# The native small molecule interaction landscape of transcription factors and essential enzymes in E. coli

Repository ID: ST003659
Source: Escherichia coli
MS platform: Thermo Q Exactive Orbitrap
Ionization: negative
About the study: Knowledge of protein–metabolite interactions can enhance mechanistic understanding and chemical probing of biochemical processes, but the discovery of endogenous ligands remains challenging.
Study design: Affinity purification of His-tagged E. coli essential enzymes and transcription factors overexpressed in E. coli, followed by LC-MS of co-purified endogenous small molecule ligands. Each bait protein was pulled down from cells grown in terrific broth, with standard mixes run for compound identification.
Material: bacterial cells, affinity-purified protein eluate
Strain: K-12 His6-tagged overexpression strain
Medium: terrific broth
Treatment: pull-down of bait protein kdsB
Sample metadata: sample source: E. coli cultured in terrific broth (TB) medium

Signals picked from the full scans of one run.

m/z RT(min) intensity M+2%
181.050 5.12 1.9e4 -
307.139 5.12 1.8e4 -
125.034 5.12 1.7e4 -
193.050 5.12 1.4e4 -
315.181 5.14 2.3e4 -
194.939 5.16 4.5e4 -
156.943 5.16 4.1e4 -
191.070 5.16 1.4e4 -
187.116 5.20 1.7e4 -
343.139 5.22 1.6e4 -
125.899 5.25 7.2e4 -
221.066 5.25 1.8e4 -
144.054 5.25 1.7e4 -
188.100 5.25 1.4e4 -
152.985 5.27 2.0e4 -
230.945 5.27 1.7e4 -
286.911 5.27 1.6e4 -
210.113 5.27 1.5e4 -
191.019 5.29 7.6e4 -
176.935 5.29 4.3e4 -
171.977 5.29 2.9e4 -
368.870 5.29 2.8e4 -
195.050 5.29 2.6e4 -
219.050 5.29 2.0e4 -
127.002 5.29 1.9e4 -
233.066 5.29 1.9e4 -
327.145 5.29 1.8e4 -
249.098 5.29 1.8e4 -
157.013 5.29 1.8e4 -
174.946 5.29 1.8e4 -
182.009 5.29 1.8e4 -
389.181 5.29 1.6e4 -
196.894 5.31 3.7e4 -
166.983 5.31 3.0e4 -
172.974 5.31 2.5e4 -
158.992 5.31 2.2e4 -
193.035 5.31 2.1e4 -
166.992 5.31 2.0e4 -
343.176 5.31 1.8e4 -
205.035 5.31 1.6e4 -
350.860 5.33 1.1e5 -
294.831 5.33 7.3e4 -
240.087 5.33 6.3e4 -
214.859 5.33 5.0e4 -
180.841 5.33 4.7e4 -
112.039 5.33 4.4e4 -
218.851 5.33 2.7e4 -
143.914 5.33 2.0e4 -
237.134 5.33 1.7e4 -
127.014 5.33 1.6e4 -
178.843 5.35 4.0e4 -
162.913 5.35 2.4e4 -
331.000 5.37 3.0e4 -
257.239 5.37 1.8e4 -
196.024 5.37 1.7e4 -
256.846 5.39 6.4e4 -
314.033 5.39 1.5e4 -
338.795 5.42 2.0e4 -
255.160 5.42 2.0e4 -
174.961 5.42 1.4e4 -
125.899 5.44 6.1e4 -
340.795 5.44 2.5e4 -
138.909 5.44 2.0e4 -
337.796 5.44 1.8e4 -
194.832 5.44 1.5e4 -
154.964 5.44 1.3e4 -
137.891 5.46 3.1e4 -
300.810 5.46 2.3e4 -
163.078 5.46 1.5e4 -
287.150 5.46 1.4e4 -
144.102 5.48 2.3e4 -
116.962 5.50 2.9e4 -
118.040 5.50 2.6e4 -
285.207 5.50 2.5e4 -
327.145 5.50 1.7e4 -
334.797 5.50 1.6e4 -
285.171 5.50 1.4e4 -
179.074 5.52 1.1e5 -
215.164 5.52 6.2e4 -
278.828 5.52 2.0e4 -
125.899 5.54 5.5e4 -
405.286 5.56 1.5e4 -
144.073 5.58 2.0e4 -
131.053 5.58 1.8e4 -
125.034 5.58 1.6e4 -
277.144 5.61 7.5e4 -
150.008 5.61 2.7e4 -
261.222 5.61 2.6e4 -
226.006 5.61 1.8e4 -
125.899 5.63 6.9e4 -
299.186 5.63 3.0e4 -
197.902 5.63 2.8e4 -
241.870 5.63 2.3e4 -
158.992 5.63 2.3e4 -
207.102 5.63 1.7e4 -
194.977 5.63 1.7e4 -
123.055 5.65 1.3e4 -
109.028 5.69 1.7e4 -
242.103 5.69 1.4e4 -
193.050 5.69 1.4e4 -
194.988 5.71 1.7e4 -
253.082 5.71 1.6e4 -
196.024 5.71 1.5e4 -
180.988 5.73 7.9e4 -
307.139 5.73 1.8e4 -
269.078 5.73 1.7e4 -
188.938 5.75 4.4e4 -
190.954 5.75 2.1e4 -
224.915 5.75 1.6e4 -
188.100 5.77 1.5e4 -
158.992 5.77 1.5e4 -
144.054 5.77 1.5e4 -
284.867 5.80 3.6e4 -
202.108 5.80 1.4e4 -
140.977 5.82 1.9e4 -
207.102 5.82 1.8e4 -
189.127 5.82 1.7e4 -
341.197 5.82 1.7e4 -
166.956 5.82 1.5e4 -
233.191 5.82 1.5e4 -
163.079 5.84 1.6e4 -
187.115 5.84 1.6e4 -
137.096 5.84 1.6e4 -
350.839 5.84 1.5e4 -
244.874 5.86 4.8e4 -
161.063 5.86 2.4e4 -
180.102 5.86 1.4e4 -
160.083 5.88 3.1e4 -
227.004 5.88 1.5e4 -
145.068 5.90 2.0e4 -
234.932 5.90 1.8e4 -
330.308 5.90 1.6e4 -
228.931 5.92 1.0e5 -
122.966 5.92 4.8e4 -
184.967 5.92 2.8e4 -
400.867 5.92 2.6e4 -
133.065 5.92 1.5e4 -
334.896 5.94 4.1e4 -
294.903 5.94 2.3e4 -
118.029 5.94 2.1e4 -
237.113 5.97 3.7e4 -
147.080 5.97 2.2e4 -
209.118 5.97 1.8e4 -
211.060 5.97 1.6e4 -
127.014 5.97 1.5e4 -
173.956 6.01 1.1e5 -
125.899 6.01 8.0e4 -
155.946 6.01 6.2e4 -
271.191 6.01 4.9e4 -
269.077 6.01 2.2e4 -
212.092 6.01 1.6e4 -
237.134 6.01 1.5e4 -
150.063 6.01 1.4e4 -
341.288 6.01 1.4e4 -
281.139 6.03 1.8e4 -
355.176 6.03 1.7e4 -
257.239 6.03 1.5e4 -
173.117 6.05 3.8e4 -
163.087 6.05 3.1e4 -
250.144 6.05 1.7e4 -
271.155 6.05 1.6e4 -
357.155 6.05 1.5e4 -
177.055 6.07 2.0e4 -
125.898 6.09 6.2e4 -
212.834 6.09 2.4e4 -
189.127 6.09 1.8e4 -
281.160 6.09 1.7e4 -
135.029 6.11 6.6e4 -
146.992 6.11 4.0e4 -
175.087 6.11 3.0e4 -
210.931 6.11 2.3e4 -
165.003 6.11 2.1e4 -
130.991 6.11 2.0e4 -
166.993 6.13 5.6e4 -
128.070 6.13 2.1e4 -
433.244 6.13 1.8e4 -
270.207 6.16 5.2e4 -
193.035 6.16 2.3e4 -
181.049 6.16 1.8e4 -
230.986 6.18 1.1e5 -
174.954 6.18 8.3e4 -
163.024 6.18 4.9e4 -
175.024 6.18 3.8e4 -
226.108 6.18 2.3e4 -
195.050 6.18 2.2e4 -
403.197 6.18 1.8e4 -
154.013 6.18 1.6e4 -
194.081 6.18 1.6e4 -
235.953 6.20 1.1e5 -
327.181 6.20 8.6e4 -
290.893 6.20 5.5e4 -
208.934 6.20 5.3e4 -
205.071 6.20 4.8e4 -
191.055 6.20 4.5e4 -
313.931 6.20 4.4e4 -
118.997 6.20 3.9e4 -
368.871 6.20 2.8e4 -
169.069 6.20 2.1e4 -
219.050 6.20 2.0e4 -
307.140 6.20 1.9e4 -
249.098 6.20 1.7e4 -
109.028 6.20 1.7e4 -
196.894 6.22 5.0e4 -
153.966 6.22 2.9e4 -
297.170 6.22 2.8e4 -
176.935 6.22 2.7e4 -
193.090 6.24 1.1e5 -
130.086 6.24 4.9e4 -
154.964 6.24 1.9e4 -
196.884 6.26 2.4e4 -
135.047 6.26 1.9e4 -
359.744 6.28 2.0e4 -
211.060 6.28 1.9e4 -
293.124 6.28 1.9e4 -
257.066 6.28 1.9e4 -
229.127 6.28 1.8e4 -
274.880 6.30 8.7e4 -
400.762 6.30 7.1e4 -
256.846 6.30 6.6e4 -
398.761 6.30 5.1e4 -
218.852 6.30 4.4e4 -
399.762 6.30 3.7e4 -
162.913 6.30 3.4e4 -
210.040 6.30 2.6e4 -
428.837 6.30 2.2e4 -
253.082 6.30 2.1e4 -
134.046 6.30 2.1e4 -
144.054 6.30 1.8e4 -
372.808 6.32 5.4e4 -
270.888 6.32 5.3e4 -
286.002 6.32 4.8e4 -
394.764 6.32 3.6e4 -
402.764 6.32 2.6e4 -
127.002 6.32 2.1e4 -
240.087 6.32 2.1e4 -
315.181 6.32 1.8e4 -
242.103 6.32 1.7e4 -
241.976 6.34 8.4e4 -
214.859 6.34 7.8e4 -
270.904 6.34 6.1e4 -
300.018 6.34 4.5e4 -
396.762 6.34 3.4e4 -
176.894 6.34 3.2e4 -
292.836 6.34 2.9e4 -
307.155 6.34 2.6e4 -
152.070 6.34 2.5e4 -
360.743 6.34 2.4e4 -
162.019 6.34 2.4e4 -
258.134 6.34 2.2e4 -
168.102 6.34 2.1e4 -
231.050 6.34 2.1e4 -
371.207 6.34 1.8e4 -
294.982 6.37 5.2e4 -
369.300 6.37 4.3e4 -
214.071 6.39 2.8e4 -
255.196 6.41 6.0e4 -
285.207 6.41 3.2e4 -
361.744 6.41 1.7e4 -
339.796 6.43 3.7e4 -
387.202 6.43 2.4e4 -
384.725 6.43 1.9e4 -
139.002 6.45 2.5e4 -
393.101 6.47 4.4e4 -
145.031 6.47 2.8e4 -
287.150 6.47 2.2e4 -
221.154 6.49 8.5e4 -
338.795 6.49 5.4e4 -
397.763 6.49 4.7e4 -
209.154 6.49 4.7e4 -
225.149 6.49 4.6e4 -
235.871 6.49 3.4e4 -
186.040 6.49 2.8e4 -
144.102 6.49 2.7e4 -
314.033 6.49 2.5e4 -
195.138 6.49 2.4e4 -
134.046 6.49 2.4e4 -
162.048 6.49 2.3e4 -
237.113 6.49 2.2e4 -
177.055 6.49 1.9e4 -
125.899 6.51 8.8e4 -
218.104 6.51 5.7e4 -
295.155 6.51 5.5e4 -
337.796 6.51 5.2e4 -
334.797 6.51 4.6e4 -
221.118 6.51 3.0e4 -
243.872 6.51 2.4e4 -
161.035 6.51 2.3e4 -
147.083 6.53 5.5e4 -
152.985 6.53 2.6e4 -
177.094 6.53 2.5e4 -
401.327 6.53 2.1e4 -
151.987 6.55 3.0e4 -
262.976 6.57 8.4e4 -
249.149 6.57 2.6e4 -
280.983 6.60 9.9e4 -
241.038 6.60 7.9e4 -
341.233 6.60 4.9e4 -
397.186 6.60 4.3e4 -
116.961 6.60 4.0e4 -
169.069 6.60 2.9e4 -
299.186 6.60 2.7e4 -
262.852 6.60 2.4e4 -
185.111 6.60 2.1e4 -
210.040 6.60 2.0e4 -
250.144 6.62 9.4e4 -
411.347 6.62 5.4e4 -
170.995 6.62 3.8e4 -
342.798 6.62 3.1e4 -
227.985 6.62 2.9e4 -
301.038 6.62 2.8e4 -
198.149 6.62 2.3e4 -
125.899 6.64 1.0e5 -
340.796 6.64 7.2e4 -
241.870 6.64 5.4e4 -
318.848 6.64 2.6e4 -
463.291 6.64 2.3e4 -
231.051 6.64 2.3e4 -
402.764 6.64 2.2e4 -
261.819 6.66 3.1e4 -
325.238 6.68 4.5e4 -
228.983 6.68 2.0e4 -
197.154 6.70 5.7e4 -
355.249 6.70 2.5e4 -
399.275 6.72 3.7e4 -
336.795 6.72 3.0e4 -
211.170 6.72 2.7e4 -
315.254 6.74 4.3e4 -
133.066 6.74 2.9e4 -
247.118 6.74 2.5e4 -
258.818 6.74 2.4e4 -
269.176 6.74 2.3e4 -
394.975 6.76 5.1e4 -
136.039 6.76 3.7e4 -
131.016 6.76 2.6e4 -
383.280 6.80 6.0e4 -
327.254 6.80 5.3e4 -
286.976 6.80 4.6e4 -
453.394 6.80 4.5e4 -
339.254 6.80 4.3e4 -
248.080 6.80 3.9e4 -
179.034 6.80 2.4e4 -
191.111 6.82 3.4e4 -
224.027 6.82 2.6e4 -
331.000 6.82 2.2e4 -
150.055 6.85 2.9e4 -
173.099 6.85 2.6e4 -
177.040 6.87 9.3e4 -
264.821 6.87 3.7e4 -
150.008 6.87 3.4e4 -
230.945 6.87 2.8e4 -
153.018 6.87 2.6e4 -
301.093 6.87 2.6e4 -
360.743 6.87 2.4e4 -
349.186 6.87 2.4e4 -
179.055 6.89 9.6e4 -
387.311 6.89 4.3e4 -
362.744 6.89 3.7e4 -
170.118 6.89 3.6e4 -
315.108 6.89 3.2e4 -
365.269 6.89 3.1e4 -
317.037 6.89 2.6e4 -
136.990 6.89 2.5e4 -
475.246 6.91 1.1e5 -
169.849 6.91 5.9e4 -
380.032 6.91 4.4e4 -
259.819 6.91 4.4e4 -
305.124 6.91 4.2e4 -
245.154 6.91 3.9e4 -
242.066 6.91 3.8e4 -
140.985 6.91 3.2e4 -
270.215 6.91 3.2e4 -
389.182 6.91 2.9e4 -
270.812 6.91 2.4e4 -
359.207 6.91 2.4e4 -
212.092 6.91 2.4e4 -
283.228 6.91 2.4e4 -
161.099 6.95 7.3e4 -
212.165 6.95 5.2e4 -
225.185 6.95 5.1e4 -
244.997 6.95 3.3e4 -
431.228 6.95 3.1e4 -
110.023 6.95 2.4e4 -
367.285 6.97 5.7e4 -
519.272 6.97 5.2e4 -
260.818 6.97 5.0e4 -
385.296 6.97 4.8e4 -
243.196 6.97 3.0e4 -
168.102 6.97 2.7e4 -
277.181 6.99 5.5e4 -
205.126 6.99 4.0e4 -
166.993 7.01 3.0e4 -
131.016 7.01 2.6e4 -
249.149 7.03 4.7e4 -
295.228 7.03 2.9e4 -
425.327 7.05 5.8e4 -
343.158 7.05 4.2e4 -
158.081 7.05 3.1e4 -
209.081 7.05 2.6e4 -
239.201 7.09 4.0e4 -
325.129 7.09 2.5e4 -
